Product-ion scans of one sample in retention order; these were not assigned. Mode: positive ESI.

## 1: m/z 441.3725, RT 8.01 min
    105.0711,24
    111.0784,22
    111.1119,11
    123.1139,24
    135.1153,14
    137.1302,12
    145.0988,20
    146.1086,11
    149.1313,23
    161.1314,26
    163.1494,11
    167.1425,16
    175.1522,14
    177.1533,18
    184.0756,11
    201.1606,16
    203.1820,11
    207.1820,11
    217.0747,13
    219.1678,17
    219.2080,14
    243.1745,13
    261.0457,12
    276.1598,13
    286.2073,11
    296.0813,13
    325.2410,13
    349.3110,11
    367.3326,13
    382.3358,11
    405.3721,14
    421.3426,14
    423.3531,18
    438.8079,13
    439.3592,12
    441.3716,100

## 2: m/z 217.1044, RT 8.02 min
    98.9754,16
    174.9802,11
    175.0941,11
    176.9549,8
    188.1060,7
    196.0335,10
    196.0801,18
    217.1049,100

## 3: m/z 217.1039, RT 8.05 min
    133.9318,12
    135.9296,8
    151.9399,11
    167.0644,6
    181.1587,7
    184.0273,8
    195.9670,5
    200.2014,11
    217.1058,100

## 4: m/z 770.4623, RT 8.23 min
    99.0564,14
    137.0600,15
    145.0574,39
    145.0951,14
    155.0749,20
    165.0895,16
    175.1146,14
    178.9215,15
    179.0751,15
    193.0659,15
    193.0839,17
    223.1348,15
    233.0614,29
    297.2675,15
    310.0826,29
    319.2288,18
    421.9577,15
    429.3753,27
    434.3190,15
    445.3645,29
    459.3356,19
    469.3527,14
    503.3452,18
    504.3519,31
    520.3865,83
    535.3098,18
    623.4100,100
    624.4080,37
    625.4230,13
    641.4010,27
    677.4177,23
    696.4228,13
    752.4451,82
    753.4400,22
    754.4663,15
    770.4570,63

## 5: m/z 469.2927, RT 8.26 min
    75.0503,4
    83.0872,3
    98.9823,35
    109.1009,8
    111.1165,4
    115.0061,4
    121.1001,4
    123.1158,3
    134.0473,3
    149.1330,3
    153.9765,3
    155.0099,100
    156.0083,5
    171.1134,3
    173.0213,16
    175.1443,3
    179.1797,4
    189.0926,5
    191.1818,3
    197.0936,3
    205.1280,3
    209.1050,3
    213.0226,3
    215.1789,3
    229.0453,45
    231.0487,4
    231.1398,4
    237.1121,3
    297.2787,6
    298.2756,6
    300.2624,3
    329.1134,4
    409.2599,5
    431.3994,3
    438.1888,3
    469.2916,59

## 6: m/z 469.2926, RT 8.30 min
    97.1004,6
    98.9829,22
    99.1213,4
    145.1026,4
    148.1215,4
    155.0096,100
    156.0102,6
    157.0168,3
    167.1742,4
    173.0208,26
    175.1119,3
    182.0387,4
    184.0316,3
    192.1836,4
    221.1427,3
    229.0467,69
    230.0510,8
    231.0643,3
    247.2059,4
    297.2805,12
    325.6833,5
    330.2968,5
    337.2414,4
    347.3127,4
    373.2828,4
    383.1017,3
    393.2532,3
    395.2531,11
    425.3717,3
    451.2838,4
    455.3528,4
    467.2504,4
    467.2753,4
    467.3741,4
    467.7663,4
    469.2917,67

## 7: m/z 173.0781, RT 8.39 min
    125.9620,9
    149.9887,9
    173.0791,100

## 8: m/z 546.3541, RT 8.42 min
    86.0958,4
    95.0848,4
    104.1053,27
    121.0648,8
    131.0031,8
    146.9821,4
    149.0145,4
    181.0800,4
    184.0697,6
    196.1057,7
    207.9944,7
    247.2031,5
    327.1555,4
    335.1874,7
    341.3038,13
    369.2452,5
    372.2411,42
    372.7448,8
    373.1895,4
    373.2474,8
    423.1242,4
    444.2501,4
    461.2608,11
    462.2742,4
    477.2232,4
    486.7073,4
    487.1761,5
    487.2769,78
    488.2741,12
    529.3279,4
    529.3871,4
    543.3470,19
    544.3519,8
    544.4279,5
    544.8224,4
    546.3502,100

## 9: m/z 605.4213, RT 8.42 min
    95.0840,3
    109.1000,8
    119.0831,6
    133.1001,4
    147.1150,3
    155.0113,6
    161.1355,6
    163.0361,4
    173.1303,5
    175.1524,4
    177.1666,3
    187.1464,6
    191.1795,65
    192.1843,5
    201.1659,4
    205.1917,3
    206.0699,4
    207.1742,5
    215.1803,8
    216.0617,36
    217.1937,27
    235.2070,31
    251.1678,3
    261.2196,5
    342.3119,7
    343.3142,3
    407.2491,3
    425.3771,100
    426.3811,20
    457.8008,7
    586.3555,3
    589.8347,3
    602.3839,7
    603.3430,3
    603.3835,5
    603.4461,4

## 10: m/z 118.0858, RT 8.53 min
    116.9655,16
    117.9586,14
    117.9809,8
    118.0846,100

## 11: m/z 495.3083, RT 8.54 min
    81.0710,6
    89.0658,3
    91.0554,3
    97.1007,3
    98.9833,43
    99.0784,3
    109.1012,3
    111.1147,4
    114.0969,3
    116.9871,3
    133.0988,3
    154.9759,3
    155.0101,100
    167.1806,3
    171.0017,6
    173.0196,41
    177.1086,3
    184.0741,4
    185.1277,2
    185.1572,3
    204.1333,3
    229.0472,46
    230.0490,5
    247.0562,6
    249.2583,4
    253.2500,3
    305.2725,5
    327.2879,15
    475.3346,4
    477.2751,3
    479.3286,5
    486.2825,3
    492.3401,4
    493.3047,4
    493.3540,3
    495.3034,56

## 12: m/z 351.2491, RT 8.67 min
    117.0315,11
    123.0832,9
    133.0835,8
    138.0900,5
    145.9060,6
    147.0807,8
    149.0105,16
    155.0080,7
    156.9924,9
    164.9869,13
    177.1434,4
    184.0745,7
    205.0864,9
    215.8771,8
    223.0496,6
    227.0497,14
    265.1437,7
    281.0844,7
    294.1826,7
    311.1956,5
    312.0999,11
    326.3155,7
    329.9252,4
    343.1615,10
    349.2610,22
    351.2485,100

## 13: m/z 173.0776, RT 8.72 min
    90.9441,7
    131.9560,7
    149.9613,8
    153.9633,6
    154.9673,7
    173.0787,100

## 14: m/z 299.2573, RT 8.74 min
    91.0554,11
    98.1055,11
    140.0793,9
    141.1243,8
    179.0515,9
    192.0038,8
    193.1503,5
    197.1780,10
    224.1036,9
    240.1358,6
    257.2422,11
    258.1424,13
    267.1455,10
    272.8927,7
    274.1717,10
    276.8999,6
    279.1575,9
    286.0596,14
    297.2373,22
    297.2764,11
    299.2616,100

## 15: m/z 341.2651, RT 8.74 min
    105.0662,7
    109.0996,8
    114.1249,7
    122.1038,5
    123.0426,5
    127.1160,11
    133.9308,13
    150.1353,6
    151.1084,7
    153.0665,9
    156.0931,7
    157.1021,8
    158.9932,6
    159.1107,10
    163.0733,6
    170.9886,6
    186.0911,8
    194.1186,5
    234.1923,5
    244.1638,8
    253.1042,4
    258.1737,7
    283.1662,5
    293.2092,45
    294.2158,24
    306.2487,5
    323.2882,9
    334.9295,6
    336.1650,6
    339.2459,30
    339.2840,17
    341.2658,100

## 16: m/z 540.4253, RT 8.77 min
    99.1182,3
    117.0910,4
    121.1027,3
    123.1136,8
    137.0274,3
    142.0257,7
    142.9381,3
    167.0685,4
    199.0355,4
    208.1084,3
    229.2055,3
    265.0831,4
    283.2630,20
    284.1745,3
    284.2672,4
    284.3048,3
    300.2937,4
    312.0548,3
    313.2772,9
    340.3227,65
    341.1996,4
    341.3228,19
    366.3396,9
    367.3318,3
    386.3144,5
    392.2776,3
    420.3241,4
    479.3034,4
    479.3479,16
    481.3544,6
    521.3191,3
    521.4102,4
    537.3346,6
    538.4699,3
    538.8426,5
    540.4286,100

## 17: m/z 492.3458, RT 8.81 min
    109.0998,6
    142.0609,9
    145.0225,11
    156.0176,9
    159.1148,6
    173.0229,7
    177.1289,8
    194.9760,8
    208.1026,8
    237.1659,7
    256.9705,6
    258.1739,6
    285.1852,8
    314.2112,6
    320.3032,9
    320.3354,47
    320.6793,6
    321.3326,21
    330.0149,8
    343.2766,10
    355.3192,21
    373.2561,9
    387.3200,11
    416.2552,7
    419.1468,6
    419.3151,8
    429.4671,7
    446.1565,6
    447.2987,8
    451.3555,6
    456.3452,6
    472.3877,6
    474.3129,8
    476.0437,8
    478.3333,6
    492.3416,100

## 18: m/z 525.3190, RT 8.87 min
    81.0653,2
    98.9818,2
    121.0999,4
    127.0414,2
    132.0775,2
    142.0275,16
    147.1102,2
    155.0105,8
    173.0196,4
    175.1453,5
    185.0729,3
    247.0613,2
    254.1169,2
    259.2414,2
    310.2000,3
    343.2995,2
    343.3125,3
    353.2296,4
    353.3060,100
    354.3063,15
    375.1847,3
    381.3539,6
    428.2149,2
    467.3513,15
    473.8529,2
    489.2903,9
    490.2717,2
    490.3124,2
    503.3155,2
    507.3047,14
    508.2624,2
    508.3219,3
    525.3267,4

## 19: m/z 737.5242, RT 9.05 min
    95.0858,4
    184.0696,4
    229.0340,5
    241.0195,7
    245.2255,9
    252.1283,5
    263.2347,15
    313.0901,4
    333.1538,4
    335.1665,25
    336.1663,5
    337.2696,8
    339.1642,4
    353.1769,4
    377.2657,13
    378.2675,23
    379.2698,13
    380.2719,10
    381.7448,9
    382.2441,41
    382.7445,18
    383.2444,100
    383.7466,42
    384.2439,33
    384.7411,16
    385.2007,4
    385.2430,9
    407.2113,5
    409.1991,5
    411.2087,9
    412.1987,4
    413.2003,4
    559.3764,4
    560.3824,7
    560.8806,5
    561.3850,5

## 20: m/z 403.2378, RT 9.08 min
    172.0756,2
    173.0834,1
    174.0932,5
    176.1033,2
    187.0984,2
    188.1051,13
    189.1055,2
    198.0924,1
    199.0946,2
    200.1458,1
    202.1215,7
    203.1211,1
    212.1063,2
    213.1125,6
    214.1208,2
    216.1412,2
    228.1373,9
    229.1419,2
    289.1316,1
    303.1135,2
    319.1446,3
    331.1340,1
    331.1736,2
    332.1514,3
    333.1593,2
    345.1626,4
    347.1716,3
    372.1878,3
    373.1902,9
    374.1915,4
    374.2287,1
    387.2045,4
    388.2116,6
    389.2143,1
    401.2336,1
    403.2378,100

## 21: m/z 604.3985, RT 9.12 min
    132.9462,2
    137.0588,4
    139.0681,2
    163.0707,3
    165.0883,3
    184.0738,2
    185.1631,2
    198.0511,11
    216.0618,100
    217.0565,3
    218.0719,3
    427.1837,2
    443.3416,2
    519.2361,2
    547.2241,2
    579.2462,2
    601.2905,2
    604.3902,6

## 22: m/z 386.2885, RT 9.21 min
    106.0416,6
    119.0862,7
    123.0786,7
    131.0011,5
    137.0583,58
    147.1169,5
    160.1191,5
    164.1478,5
    167.0876,5
    173.1327,4
    177.0556,7
    194.1169,5
    203.1749,18
    205.0831,7
    216.9137,5
    219.0161,6
    241.1468,5
    249.1822,23
    251.1966,6
    277.1804,100
    280.0991,5
    280.1315,5
    280.2087,5
    295.1867,6
    296.2513,5
    303.2980,4
    307.1976,5
    317.2213,5
    323.2214,59
    324.2212,19
    335.1913,7
    343.1764,14
    373.1683,5
    384.3360,8
    384.7863,8
    386.2935,5

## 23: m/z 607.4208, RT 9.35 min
    83.0830,4
    123.1230,3
    131.1612,3
    137.0978,3
    138.0648,3
    141.0191,4
    159.0262,6
    165.0910,100
    166.0948,17
    181.0985,3
    183.2170,4
    195.1088,3
    203.1770,3
    207.0950,3
    214.0831,2
    219.1777,4
    222.1742,3
    253.2250,3
    279.2282,4
    313.9790,3
    342.1237,5
    367.3144,3
    370.2700,3
    389.3133,5
    423.3588,3
    431.3867,52
    432.3920,13
    435.3453,5
    474.2522,2
    547.2444,5
    567.3934,2
    592.2459,2
    593.4742,3
    596.3531,2
    604.4974,3
    605.2142,3

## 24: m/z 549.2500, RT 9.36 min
    104.1096,2
    115.9692,2
    124.9997,4
    184.0730,19
    213.1386,2
    370.3520,2
    391.1938,2
    405.1768,2
    405.2037,4
    406.2194,2
    419.2238,5
    420.2248,3
    421.2374,4
    422.2145,2
    422.2456,2
    432.1914,2
    433.1977,6
    434.2018,2
    434.2398,2
    435.2505,1
    447.2143,4
    448.2175,3
    449.2568,3
    450.2398,2
    461.1914,5
    462.2377,4
    465.2230,2
    477.2240,2
    493.2512,4
    521.2574,12
    522.2536,4
    527.9975,2
    529.0154,2
    540.0554,2
    540.5082,1
    549.2504,100

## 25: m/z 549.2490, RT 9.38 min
    90.0888,2
    133.9706,3
    142.0291,5
    184.0717,10
    206.2046,2
    296.1130,2
    341.3119,3
    364.1574,2
    391.2086,3
    392.1967,3
    405.2008,5
    406.2135,4
    409.2358,3
    418.1805,2
    419.2003,4
    420.1870,5
    420.2270,3
    421.2359,3
    422.1985,2
    433.1590,2
    433.2068,10
    434.2061,4
    435.2183,3
    440.3678,3
    447.2211,6
    451.2547,4
    461.1964,6
    462.2381,3
    493.2559,5
    494.2613,4
    521.2524,22
    522.2512,8
    526.0084,3
    535.2772,5
    536.9993,3
    549.2488,100

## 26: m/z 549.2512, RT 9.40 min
    125.0044,5
    142.0246,4
    152.0663,5
    177.1614,5
    184.0696,17
    185.0748,4
    201.9604,4
    212.0887,4
    225.9433,4
    230.9998,4
    274.0015,5
    279.0673,4
    299.2485,5
    326.8393,4
    327.1469,4
    334.2399,6
    355.1071,4
    405.3494,6
    419.1763,7
    422.2473,5
    433.2010,14
    434.2033,5
    448.2301,5
    449.2419,6
    450.2077,5
    450.2623,5
    461.1972,9
    462.2381,4
    493.2632,6
    521.2584,20
    522.2545,4
    525.2953,12
    531.2985,5
    535.2407,6
    547.2653,6
    549.2441,100

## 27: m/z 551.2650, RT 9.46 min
    109.1020,2
    131.0689,2
    155.0081,2
    184.0789,2
    363.1518,2
    369.3362,11
    378.1808,2
    379.1885,2
    406.1730,2
    406.2200,2
    407.2285,7
    408.2403,2
    409.2301,2
    421.2110,5
    422.2458,5
    423.2520,6
    435.2204,7
    436.2387,3
    441.3668,2
    449.2174,3
    450.2443,5
    452.2497,2
    461.1929,2
    463.2157,7
    477.2287,4
    490.2308,2
    494.2382,2
    495.2687,6
    496.2776,5
    506.2593,3
    523.2715,19
    524.2743,4
    533.2567,2
    549.2402,7
    549.3333,2
    551.2673,100

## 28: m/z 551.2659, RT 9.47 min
    88.0377,4
    106.0475,2
    115.9714,3
    173.0196,4
    313.6889,3
    314.3704,2
    369.3367,18
    370.3351,2
    377.1713,2
    382.3398,3
    393.2120,3
    406.1763,2
    406.2149,2
    407.2179,5
    421.2028,7
    421.2455,4
    423.2555,8
    424.2738,2
    435.2170,15
    436.2215,3
    441.3887,2
    449.2332,4
    449.3020,2
    463.2151,7
    464.2149,7
    481.2448,2
    494.2419,2
    495.2801,6
    523.2697,13
    524.2706,6
    525.2769,2
    530.4125,2
    533.2905,3
    536.3323,6
    549.2444,5
    551.2653,100

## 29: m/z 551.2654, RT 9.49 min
    88.0408,2
    106.0502,3
    131.0743,3
    138.0986,2
    142.0299,4
    155.0121,3
    177.0547,4
    184.0695,4
    215.1813,3
    340.3174,3
    369.3321,14
    370.3372,4
    392.2048,2
    393.2042,5
    394.2157,4
    421.2024,4
    422.2445,6
    423.2440,6
    435.2115,12
    436.2182,8
    441.3673,4
    442.3856,3
    449.2322,4
    449.3022,4
    451.2871,3
    463.2146,9
    464.2212,3
    495.2781,3
    496.2961,3
    512.2462,3
    523.2728,22
    524.2697,7
    548.3619,3
    549.2496,6
    549.3462,3
    551.2659,100

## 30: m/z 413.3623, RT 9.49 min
    85.1013,4
    95.0817,4
    97.1030,4
    109.0981,5
    110.1070,3
    125.1331,3
    129.0889,7
    143.1421,5
    145.0953,4
    149.1348,14
    150.1246,5
    163.1448,4
    172.1107,5
    177.1674,3
    195.9572,6
    202.1403,4
    211.2032,4
    219.0892,4
    290.0862,5
    295.2798,4
    311.1909,4
    326.0780,5
    339.3351,4
    353.2587,6
    357.2019,5
    368.1637,4
    372.2730,4
    382.0270,7
    382.3510,5
    395.2091,6
    395.3360,4
    396.1887,4
    396.3541,8
    411.0891,7
    411.1952,6
    413.3619,100

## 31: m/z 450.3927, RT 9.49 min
    127.0158,5
    137.0586,97
    138.0051,2
    138.0614,8
    149.1026,2
    151.0760,3
    183.0401,3
    183.1040,2
    265.0780,3
    265.1243,2
    284.9658,3
    346.2389,2
    359.2669,2
    389.3413,100
    390.3415,30
    391.3477,3
    406.2000,3
    431.2787,4
    448.3368,3
    448.4229,2
    450.3903,5

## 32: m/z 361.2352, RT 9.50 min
    119.0872,8
    121.0946,7
    123.0435,8
    143.0753,8
    148.0065,8
    148.0757,7
    207.1156,6
    208.9940,9
    217.0121,6
    245.8447,3
    246.9813,5
    257.0826,9
    271.0642,6
    271.1255,9
    281.1787,10
    291.2602,6
    303.1284,13
    321.1112,8
    343.2402,7
    344.2227,8
    350.1490,9
    359.2466,20
    361.2341,100

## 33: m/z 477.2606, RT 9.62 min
    137.0594,13
    140.1130,2
    159.1153,2
    163.0309,2
    163.0765,2
    201.0986,2
    202.0243,2
    205.1220,2
    207.1775,2
    210.9938,2
    214.9866,2
    223.0606,2
    225.0390,2
    239.2374,2
    267.2061,2
    294.1491,2
    304.1674,2
    305.1000,2
    313.2719,3
    325.3464,2
    348.1084,2
    373.3138,2
    383.1738,2
    389.3428,2
    389.4068,3
    414.9334,3
    415.3571,3
    424.3812,3
    435.2738,2
    441.3376,3
    459.3661,2
    460.2878,3
    473.8380,2
    475.3349,2
    475.3873,3
    477.2615,100

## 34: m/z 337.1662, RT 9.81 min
    121.9878,10
    141.9838,7
    145.0150,14
    150.9824,10
    153.9935,11
    155.0002,6
    156.9934,11
    164.9927,10
    169.0002,9
    174.9890,17
    176.9758,12
    176.9954,14
    185.0096,9
    187.0073,7
    187.9887,7
    189.0016,30
    190.0086,6
    193.1200,7
    199.0160,14
    203.0183,18
    205.0078,9
    207.0599,10
    209.0090,7
    209.0747,9
    215.0110,14
    218.0511,7
    225.0381,16
    237.0589,9
    239.0623,17
    243.0526,9
    253.0714,14
    267.0899,15
    317.0407,9
    335.1215,10
    335.1602,35
    337.1653,100

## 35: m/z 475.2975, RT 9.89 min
    97.0655,4
    104.0373,9
    111.1173,3
    124.0882,4
    132.0821,4
    145.1042,5
    147.1246,4
    163.0783,5
    167.0695,3
    173.1365,4
    196.9424,4
    207.0843,3
    218.1468,3
    241.1900,3
    242.2027,4
    251.0490,77
    252.0482,8
    293.0714,3
    305.1888,3
    307.0634,6
    307.1089,79
    324.1878,4
    345.7168,3
    346.8127,6
    348.3637,3
    361.9178,4
    363.1717,100
    364.1788,17
    419.2336,55
    420.2342,20
    420.2946,4
    423.3588,3
    427.3153,4
    466.8403,4
    473.3706,3
    475.2916,51

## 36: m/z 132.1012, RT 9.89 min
    86.0955,100
    90.9012,5
    111.0214,12
    121.9640,6
    132.1033,75

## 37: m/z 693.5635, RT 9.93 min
    117.0873,2
    137.1329,2
    178.1236,3
    184.0753,4
    221.1495,2
    223.1185,3
    227.1051,3
    239.0616,2
    242.1676,3
    307.2702,2
    308.1683,2
    336.3423,3
    353.2580,6
    355.2622,2
    363.2793,4
    364.2694,4
    365.3052,3
    367.0510,2
    371.2409,3
    373.2411,3
    413.3339,2
    421.9369,2
    431.2443,2
    449.1739,2
    517.8687,2
    520.2567,2
    557.9141,3
    611.2604,2
    644.1121,3
    668.2625,2
    674.6024,3
    675.6054,2
    679.4111,3
    691.4296,4
    691.4953,3
    693.5638,100

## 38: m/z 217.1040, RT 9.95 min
    153.9371,9
    174.9477,5
    211.0221,8
    217.1039,100

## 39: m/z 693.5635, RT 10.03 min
    107.0851,1
    137.0780,1
    161.1284,1
    184.0723,1
    187.1519,1
    193.1599,1
    195.1399,1
    200.0529,1
    247.0574,1
    260.1703,1
    271.0969,1
    271.1241,1
    282.2859,1
    283.2886,1
    288.0880,1
    303.2307,1
    310.1461,1
    313.2619,1
    320.2420,1
    332.2816,1
    339.2415,1
    353.2635,2
    360.3463,1
    379.2752,1
    437.1932,1
    453.2963,1
    518.4247,1
    519.4160,1
    584.3298,1
    603.8899,1
    626.4806,1
    652.2636,1
    659.2993,1
    666.1992,1
    689.9792,1
    693.5624,100

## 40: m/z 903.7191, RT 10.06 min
    109.1052,8
    137.1221,6
    149.1371,6
    153.0492,6
    155.0044,5
    204.1007,7
    214.1710,5
    219.1701,5
    258.9833,5
    307.1124,9
    312.9943,5
    313.2734,10
    333.2843,5
    379.9619,5
    405.3381,6
    409.2142,6
    411.3688,6
    412.3477,5
    420.3565,5
    441.3788,16
    442.3741,10
    443.3890,6
    463.3554,73
    464.3586,32
    465.3325,7
    466.3371,11
    467.3764,7
    475.3056,7
    481.3653,100
    482.3623,25
    505.4005,10
    861.4500,7
    884.4532,10
    900.4506,7
    901.4537,7
    903.7238,31

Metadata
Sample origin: Mus musculus
MS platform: maXis
Study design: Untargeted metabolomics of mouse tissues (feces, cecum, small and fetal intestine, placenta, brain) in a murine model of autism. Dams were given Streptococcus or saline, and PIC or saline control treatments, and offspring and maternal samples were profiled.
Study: CalTech murine model autism study
